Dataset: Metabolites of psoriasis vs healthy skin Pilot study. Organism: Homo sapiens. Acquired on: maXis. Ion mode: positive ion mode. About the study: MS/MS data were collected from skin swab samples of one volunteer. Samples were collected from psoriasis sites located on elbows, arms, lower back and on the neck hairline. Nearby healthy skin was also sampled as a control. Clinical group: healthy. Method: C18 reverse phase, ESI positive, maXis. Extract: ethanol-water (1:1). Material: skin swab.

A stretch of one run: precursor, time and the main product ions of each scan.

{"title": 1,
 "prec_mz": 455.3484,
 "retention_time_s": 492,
 "peakList": [[455.3430, 100], [137.1322, 46], [395.3271, 34], [179.1758, 33], [191.1797, 27], [173.1281, 22], [396.3272, 21], [123.1145, 20], [395.3683, 20], [271.2093, 20], [109.0987, 19], [218.1514, 18], [293.2813, 18], [189.1535, 17], [215.1814, 16], [267.2568, 15], [183.1244, 15], [205.1897, 15], [325.2531, 15], [138.1323, 14], [243.2181, 14], [438.4491, 14]]}

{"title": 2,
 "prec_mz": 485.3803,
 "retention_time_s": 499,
 "peakList": [[485.3815, 100], [483.3564, 6], [235.9685, 6], [177.1161, 6], [118.0631, 5], [221.2009, 5], [469.3926, 5], [483.0533, 5], [465.3871, 4], [392.3185, 4], [421.2299, 4], [474.8914, 4], [463.5576, 4], [191.1051, 4], [327.2889, 4], [95.0826, 4], [246.9932, 4], [115.1117, 4], [153.0878, 3], [291.2700, 3], [431.1409, 3], [483.1800, 3]]}

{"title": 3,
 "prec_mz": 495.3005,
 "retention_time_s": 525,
 "peakList": [[495.3044, 100], [249.1572, 28], [171.1408, 27], [450.3849, 27], [493.2483, 25], [193.0809, 25], [353.1429, 24], [153.0511, 24], [284.8062, 24], [493.3906, 24], [455.2751, 23], [244.2270, 19], [290.1079, 19], [493.2924, 19], [191.1384, 18], [235.1603, 18], [125.1323, 17], [248.2574, 17], [425.0869, 17], [493.3499, 17], [290.2535, 17], [381.3365, 16]]}

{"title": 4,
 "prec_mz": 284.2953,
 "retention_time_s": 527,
 "peakList": [[284.2965, 100], [212.1130, 7], [228.8951, 7], [245.8762, 6], [111.1201, 6], [186.1879, 6], [84.0806, 6], [251.9071, 6], [203.8906, 6], [96.0855, 5], [261.9005, 5], [236.9041, 5], [279.9108, 5], [233.8967, 5], [267.1595, 5], [192.8764, 5], [233.0766, 5], [166.1326, 4], [177.1163, 4], [239.1922, 4], [123.1145, 4], [243.8790, 4]]}

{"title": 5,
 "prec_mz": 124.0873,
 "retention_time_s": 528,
 "peakList": [[124.0865, 100], [105.9550, 9]]}

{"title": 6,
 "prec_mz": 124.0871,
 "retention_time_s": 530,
 "peakList": [[124.0869, 100], [105.9531, 10]]}

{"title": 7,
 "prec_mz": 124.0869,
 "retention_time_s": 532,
 "peakList": [[124.0881, 100], [123.0904, 24], [123.9667, 15], [124.0398, 12]]}

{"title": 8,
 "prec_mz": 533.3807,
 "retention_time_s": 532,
 "peakList": [[533.3805, 100], [531.3767, 6], [297.2447, 5], [496.2547, 4], [318.1541, 4], [272.8694, 4], [290.0908, 4], [392.7560, 4], [227.1983, 4], [172.1173, 4], [350.1008, 4], [442.3792, 4], [253.2498, 4], [184.9043, 4], [267.2700, 3], [209.1184, 3], [219.0980, 3], [313.2774, 3], [495.3915, 3], [203.0456, 3], [226.9502, 3], [342.3514, 3]]}

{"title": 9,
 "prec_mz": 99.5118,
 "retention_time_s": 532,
 "peakList": [[99.5141, 100], [98.9813, 75], [99.1040, 56]]}

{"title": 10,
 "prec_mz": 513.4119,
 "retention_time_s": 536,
 "peakList": [[513.4097, 100], [510.3193, 33], [195.1413, 30], [371.2482, 29], [241.1792, 28], [393.1026, 28], [165.1398, 27], [493.3906, 27], [267.1788, 26], [492.4533, 25], [511.4372, 25], [103.0773, 23], [99.0417, 23], [270.2420, 23], [129.0653, 21], [165.0862, 20], [397.2441, 20], [494.7323, 20], [95.0884, 20], [123.1145, 20], [191.1079, 20], [489.8040, 20]]}

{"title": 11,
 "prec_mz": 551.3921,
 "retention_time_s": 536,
 "peakList": [[551.3896, 100], [239.1239, 40], [549.4381, 30], [509.3206, 27], [549.4216, 22], [293.2277, 20], [155.0990, 19], [517.8748, 19], [280.2598, 17], [526.5014, 17], [492.4136, 17], [463.7804, 16], [111.1180, 16], [226.2559, 15], [411.3054, 15], [508.7856, 15], [295.1481, 15], [298.2874, 15], [488.2712, 15], [548.4575, 15], [228.0476, 14], [386.9623, 14]]}

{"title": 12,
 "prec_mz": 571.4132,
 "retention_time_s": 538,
 "peakList": [[173.1532, 100], [117.0927, 78], [552.4990, 64], [553.4992, 55], [214.1563, 44], [314.2646, 43], [101.0950, 42], [280.2663, 41], [185.1350, 33], [289.2344, 31], [231.1967, 30], [115.1115, 29], [272.2537, 29], [116.1135, 28], [233.1750, 28], [174.1612, 26], [243.1775, 25], [251.2599, 25], [281.2658, 24], [535.4896, 24], [554.4928, 22], [115.0782, 22]]}

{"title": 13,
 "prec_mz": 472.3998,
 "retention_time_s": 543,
 "peakList": [[143.0691, 100], [125.0638, 81], [97.0644, 69], [295.3048, 63], [456.3787, 56], [219.1659, 53], [469.8199, 46], [95.0866, 46], [239.1063, 44], [437.3539, 43], [455.3795, 43], [159.1142, 42], [431.3893, 42], [433.2949, 42], [111.1160, 41], [426.7937, 41], [361.8404, 40], [176.9895, 36], [211.0953, 34], [199.1554, 31], [424.8329, 31], [470.3835, 31]]}

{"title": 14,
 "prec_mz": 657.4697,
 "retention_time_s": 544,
 "peakList": [[657.4714, 100], [655.4370, 18], [369.3894, 17], [157.0936, 16], [309.2709, 15], [279.1513, 13], [155.0893, 13], [621.4904, 12], [392.2442, 12], [133.0884, 11], [653.9586, 11], [654.5524, 11], [403.2421, 11], [233.1070, 11], [402.2366, 11], [507.8629, 11], [213.1132, 10], [261.1693, 10], [284.8195, 10], [162.1012, 10], [261.1372, 10], [351.1880, 10]]}

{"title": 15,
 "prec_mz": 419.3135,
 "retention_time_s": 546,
 "peakList": [[149.0210, 100], [85.1041, 76], [127.1492, 61], [167.0306, 60], [287.1997, 49], [162.1366, 47], [344.0677, 45], [140.0654, 41], [119.0869, 40], [293.1652, 39], [362.6763, 32], [150.0263, 31], [275.1653, 31], [311.0598, 30], [339.1222, 29], [326.7859, 28], [307.8111, 27], [87.0448, 26], [304.8988, 26], [353.7667, 25], [260.2095, 25], [419.3166, 24]]}

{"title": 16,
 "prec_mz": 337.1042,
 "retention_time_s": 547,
 "peakList": [[337.1071, 100], [275.0576, 34], [169.9568, 26], [212.0348, 23], [262.1177, 23], [298.9540, 22], [239.1337, 21], [233.1524, 20], [319.2898, 18], [151.0995, 17]]}

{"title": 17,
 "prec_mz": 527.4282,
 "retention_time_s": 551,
 "peakList": [[527.4285, 100], [525.4075, 10], [173.1545, 4], [190.8980, 4], [399.2760, 4], [437.3432, 4], [196.0786, 3], [363.3471, 3], [511.2823, 3], [185.0802, 3], [175.1351, 3], [379.0497, 3], [511.4355, 3], [234.8861, 3], [181.1527, 3], [270.3176, 3], [508.4592, 3], [459.3096, 3], [123.1169, 3], [160.9467, 3], [226.9505, 3], [330.2344, 3]]}

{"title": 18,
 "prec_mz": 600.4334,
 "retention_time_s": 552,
 "peakList": [[173.1535, 100], [214.1544, 64], [115.1107, 51], [243.1766, 45], [301.2203, 34], [81.0326, 33], [185.1374, 28], [499.3554, 25], [117.0897, 24], [251.2389, 20], [395.3662, 20], [415.8299, 19], [232.1967, 19], [488.3247, 18], [101.0942, 17], [210.1260, 17], [598.4462, 17], [531.3531, 16], [258.2030, 16], [185.0721, 16], [203.1620, 16], [261.7069, 16]]}

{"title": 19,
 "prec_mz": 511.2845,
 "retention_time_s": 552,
 "peakList": [[142.9387, 100], [511.2811, 31], [211.1305, 25], [113.0629, 19], [129.0520, 16], [226.9445, 16], [168.9194, 15], [147.1115, 15], [190.9928, 15], [333.9077, 14], [160.9480, 14], [143.9364, 14], [99.0428, 12], [185.8898, 12], [143.0576, 11], [144.9326, 11], [243.1503, 11], [173.1519, 11], [509.3575, 11], [508.8089, 11], [101.0589, 10], [509.5984, 10]]}

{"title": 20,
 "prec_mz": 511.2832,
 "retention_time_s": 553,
 "peakList": [[142.9383, 100], [211.1326, 81], [511.2778, 45], [147.1188, 25], [462.0877, 24], [343.1176, 23], [173.0997, 23], [508.5734, 21], [142.9686, 20], [509.3789, 20], [131.0698, 19], [221.1512, 19], [185.9495, 18], [231.1900, 18], [422.1537, 17], [203.1281, 16], [216.9234, 16], [315.2855, 15], [193.1216, 15], [160.9468, 14], [201.1102, 13], [101.0611, 13]]}

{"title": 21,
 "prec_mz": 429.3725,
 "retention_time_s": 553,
 "peakList": [[429.3696, 100], [411.3640, 58], [412.3731, 47], [427.3095, 41], [409.3492, 41], [357.3134, 40], [324.6947, 37], [391.2099, 36], [219.2073, 36], [311.0358, 36], [99.0784, 34], [175.1127, 34], [105.0737, 33], [341.3229, 33], [171.1202, 32], [271.2032, 32], [119.0838, 31], [217.1548, 31], [297.2521, 31], [178.1313, 30], [226.1607, 29], [272.2103, 29]]}

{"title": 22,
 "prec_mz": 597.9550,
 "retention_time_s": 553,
 "peakList": [[173.1519, 100], [243.1819, 61], [115.1291, 54], [413.3833, 49], [115.1099, 46], [117.0931, 42], [249.2092, 42], [185.1669, 41], [241.1922, 40], [371.2365, 38], [231.1927, 37], [295.2607, 37], [90.9797, 35], [175.1359, 34], [109.9478, 33], [94.9162, 33], [189.1457, 33], [315.2714, 32], [594.4791, 32], [98.1191, 32], [287.1968, 32], [291.2097, 32]]}

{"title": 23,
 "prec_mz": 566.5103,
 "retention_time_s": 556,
 "peakList": [[566.5150, 100], [164.9185, 32], [263.2384, 31], [294.2869, 31], [564.9081, 30], [199.1653, 28], [109.1070, 28], [563.4326, 25], [214.0979, 25], [549.5037, 25], [151.0702, 23], [115.0787, 22], [189.1617, 22], [95.0884, 21], [137.1335, 21], [348.1988, 21], [308.2995, 21], [522.4813, 20], [552.5026, 20], [556.8828, 20], [268.2718, 19], [336.2690, 19]]}

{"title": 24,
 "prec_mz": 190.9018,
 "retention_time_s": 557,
 "peakList": [[98.9615, 100], [162.1036, 83], [190.8991, 70], [82.9433, 63]]}

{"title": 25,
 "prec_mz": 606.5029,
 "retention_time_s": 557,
 "peakList": [[606.5095, 100], [603.4576, 69], [493.3436, 67], [603.4174, 59], [91.0516, 56], [187.1139, 52], [472.3218, 52], [254.9578, 51], [187.0758, 50], [604.5219, 47], [363.9114, 46], [586.8779, 45], [494.3521, 45], [243.1747, 44], [115.1118, 42], [291.1480, 40], [272.1999, 40], [289.1265, 40], [312.2177, 40], [301.2889, 38], [330.2556, 38], [369.3317, 38]]}

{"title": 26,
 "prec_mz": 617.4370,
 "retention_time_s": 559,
 "peakList": [[617.4354, 100], [615.5530, 15], [615.4711, 12], [615.5108, 10], [234.1826, 10], [350.3464, 10], [137.1330, 10], [413.3848, 9], [429.3807, 9], [115.1289, 9], [411.3543, 9], [297.2380, 8], [103.0774, 8], [164.9280, 8], [107.0898, 8], [333.1659, 8], [242.8959, 7], [583.4448, 7], [105.1077, 7], [615.4208, 7], [397.3990, 7], [285.2659, 7]]}

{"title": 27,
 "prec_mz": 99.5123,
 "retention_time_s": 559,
 "peakList": [[97.9103, 100], [85.6336, 53], [76.3415, 9]]}

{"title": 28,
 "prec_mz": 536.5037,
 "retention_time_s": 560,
 "peakList": [[536.4996, 100], [280.2646, 59], [298.2726, 46], [518.4907, 39], [519.4940, 38], [363.8091, 37], [281.3008, 35], [199.1720, 32], [281.2668, 30], [256.2609, 29], [321.2286, 28], [164.1170, 27], [221.0798, 26], [354.8069, 26], [344.0123, 26], [533.4716, 26], [300.2753, 25], [263.2389, 24], [308.2891, 24], [326.8002, 23], [262.2497, 23], [534.3857, 23]]}

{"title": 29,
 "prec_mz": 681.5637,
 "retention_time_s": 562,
 "peakList": [[681.5607, 100], [614.4755, 18], [284.2629, 15], [439.2013, 13], [517.8934, 13], [679.4874, 13], [679.5916, 12], [511.3354, 12], [671.3524, 12], [191.1823, 11], [111.0783, 11], [249.1477, 11], [361.2431, 11], [411.3682, 10], [138.0985, 10], [650.4048, 10], [283.2583, 9], [203.1789, 9], [227.1181, 9], [127.0745, 9], [327.0736, 9], [679.5338, 9]]}

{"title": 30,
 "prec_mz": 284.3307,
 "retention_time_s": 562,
 "peakList": [[284.3315, 100], [251.9167, 15], [279.9173, 15], [233.8935, 14], [228.8947, 11], [133.0779, 11], [126.9647, 9], [210.8844, 9], [258.8741, 9], [169.0873, 9], [261.9056, 8], [238.0592, 8], [154.9185, 8], [192.8751, 8], [128.8939, 5], [280.9244, 4], [99.1001, 3], [221.2456, 2]]}
